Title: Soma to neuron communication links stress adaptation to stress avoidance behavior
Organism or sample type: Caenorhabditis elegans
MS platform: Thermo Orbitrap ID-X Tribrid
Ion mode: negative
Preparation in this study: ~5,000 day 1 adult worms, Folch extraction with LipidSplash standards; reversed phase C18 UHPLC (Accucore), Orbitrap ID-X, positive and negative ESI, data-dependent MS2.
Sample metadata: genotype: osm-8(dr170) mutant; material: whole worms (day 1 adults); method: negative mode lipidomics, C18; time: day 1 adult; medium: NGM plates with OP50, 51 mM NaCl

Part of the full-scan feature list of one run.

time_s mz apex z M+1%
634 872.5624 7.6e4 1 55
634 487.2911 7.3e4 - -
634 831.5497 6.8e4 - -
634 421.3297 6.4e4 - -
634 281.1031 5.0e4 - -
634 289.9983 4.5e4 - -
634 455.3741 3.8e4 - -
636 910.5781 2.7e5 1 54
636 776.5229 1.6e5 - -
636 561.3280 5.9e4 - -
636 814.5598 5.5e4 - -
636 557.2966 4.3e4 - -
636 477.3067 4.1e4 - -
636 485.3482 4.0e4 - -
637 415.2335 2.7e5 - -
637 383.1709 9.1e4 - -
637 515.3224 8.3e4 - -
637 299.2591 7.9e4 - -
637 274.1013 6.2e4 - -
637 388.2056 5.7e4 - -
637 543.2809 5.7e4 - -
637 469.3170 5.1e4 - -
637 589.3594 4.7e4 - -
637 477.1974 4.6e4 - -
637 344.1793 4.4e4 - -
637 362.1899 4.2e4 - -
639 256.1998 7.9e4 - -
639 469.2441 4.8e4 - -
639 348.1743 4.6e4 - -
639 499.3638 4.1e4 - -
639 427.3427 4.1e4 - -
640 795.6466 1.9e5 - -
640 410.3638 1.7e5 1 29
640 397.2593 5.6e4 - -
640 437.2390 5.0e4 - -
640 551.3074 4.7e4 - -
642 878.6551 2.1e5 1 49
642 798.5292 9.4e4 - -
643 937.6097 2.6e5 1 57
643 782.5333 9.9e4 - -
